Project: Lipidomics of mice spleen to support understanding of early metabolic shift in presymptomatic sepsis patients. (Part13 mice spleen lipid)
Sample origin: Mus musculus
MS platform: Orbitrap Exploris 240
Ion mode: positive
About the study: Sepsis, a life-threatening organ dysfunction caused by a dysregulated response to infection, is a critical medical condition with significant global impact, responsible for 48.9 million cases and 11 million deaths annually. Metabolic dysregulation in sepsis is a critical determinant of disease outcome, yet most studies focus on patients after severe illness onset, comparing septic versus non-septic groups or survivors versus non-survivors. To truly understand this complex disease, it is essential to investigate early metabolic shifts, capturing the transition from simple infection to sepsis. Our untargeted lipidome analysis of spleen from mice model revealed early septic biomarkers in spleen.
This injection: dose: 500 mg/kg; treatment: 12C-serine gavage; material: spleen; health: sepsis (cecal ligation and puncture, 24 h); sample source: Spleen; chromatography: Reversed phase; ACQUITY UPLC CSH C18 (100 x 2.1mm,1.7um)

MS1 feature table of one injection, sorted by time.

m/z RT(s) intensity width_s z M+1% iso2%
758.222 460 5.1e5 8 - - -
832.296 460 4.4e5 8 - - -
790.249 461 4.7e5 5 1 74 71
860.614 461 3.7e5 9 - - -
862.286 461 3.4e5 10 - - -
832.496 461 3.1e5 7 - - -
552.498 462 6.6e5 17 1 46 -
690.508 462 1.2e6 10 1 45 -
574.481 463 3.5e5 12 - - -
625.588 465 3.4e5 12 1 43 -
724.529 466 3.0e5 10 - - -
710.511 468 3.3e5 9 - - -
971.732 468 2.8e5 7 1 64 -
955.756 468 6.9e5 7 1 70 20
688.217 469 5.5e5 10 1 38 -
721.163 469 2.8e5 6 - - -
811.528 469 2.8e5 8 - - -
873.161 469 2.4e5 8 - - -
717.590 469 1.0e6 9 1 46 13
742.283 469 5.8e5 8 1 69 -
950.802 469 5.3e5 7 1 68 23
933.777 469 3.5e5 7 1 72 -
796.584 469 2.5e5 12 - - -
714.250 470 3.4e5 7 1 58 46
729.267 471 2.9e6 5 1 75 35
880.261 471 2.0e6 4 1 79 75
820.585 471 7.9e5 8 1 54 17
940.226 471 6.0e5 6 1 71 87
810.525 471 5.7e5 9 - - -
593.159 471 5.1e5 7 - - -
978.831 471 3.9e5 7 1 81 -
826.491 471 3.0e5 10 1 65 -
968.258 471 2.9e5 7 1 96 -
891.545 471 2.5e5 6 - - -
236.168 471 2.5e5 16 - - -
816.552 471 1.3e6 7 1 55 17
908.293 471 8.9e5 8 - - -
371.240 471 4.5e5 17 - - -
872.556 471 3.8e5 6 1 56 97
824.473 471 2.9e5 11 1 78 -
242.121 471 2.4e5 8 - - -
852.230 472 2.4e6 8 1 79 72
822.541 472 2.0e6 6 1 51 16
762.504 472 1.6e6 8 1 50 -
909.294 472 8.5e5 8 1 71 32
912.198 472 6.0e5 10 - - -
894.276 472 5.7e5 7 1 74 59
913.197 472 5.6e5 7 1 84 51
778.473 472 5.0e5 7 1 35 -
868.539 472 4.4e5 12 1 53 -
1480.040 472 3.7e5 6 1 99 62
594.158 472 3.3e5 7 - - -
774.545 472 3.3e5 9 - - -
836.198 472 2.9e5 9 1 70 66
857.186 472 2.7e5 7 1 84 71
856.583 473 1.2e6 6 1 50 15
813.609 473 4.2e5 7 1 56 -
411.770 473 3.8e5 7 - - -
641.592 473 3.4e5 9 - - -
846.456 473 3.0e5 10 1 53 -
804.556 473 2.9e5 6 - - -
782.030 473 2.7e5 6 - - -
842.634 474 3.2e5 10 1 78 -
640.587 475 7.0e5 9 - - -
274.274 477 2.5e5 20 - - -
860.615 479 1.1e6 11 - - -
760.202 479 8.3e5 14 - - -
816.213 480 1.8e6 10 - - -
1166.136 480 6.1e5 6 1 67 -
431.086 480 3.4e5 3 - - -
948.199 481 2.8e6 9 - - -
203.086 481 2.1e6 8 - - -
939.287 481 1.5e6 8 - - -
818.212 481 1.2e6 8 - - -
910.249 481 7.3e5 4 1 76 -
223.064 481 6.8e5 14 - - -
762.200 481 6.7e5 7 - - -
761.201 481 6.2e5 13 - - -
1164.136 481 5.9e5 5 - - -
926.365 481 2.9e6 10 - - -
268.978 481 2.4e6 8 - - -
360.029 481 1.1e6 6 3 55 -
361.026 481 6.0e5 8 - - -
227.451 481 5.9e5 5 - - -
959.294 481 5.5e5 8 - - -
519.138 481 5.0e5 13 - - -
389.397 481 4.6e5 10 - - -
429.089 482 1.7e6 6 - - -
308.026 482 1.1e6 8 - - -
231.321 482 8.7e5 8 - - -
269.978 482 6.3e5 3 - - -
300.062 482 6.2e5 8 - - -
747.169 482 4.6e5 9 - - -
815.214 482 2.8e6 9 - - -
949.194 482 1.8e6 8 1 54 -
817.213 482 1.7e6 8 - - -
225.043 482 1.1e6 8 - - -
248.059 482 6.0e5 8 - - -
1221.201 482 5.8e5 5 1 112 70
231.820 482 5.1e5 7 - - -
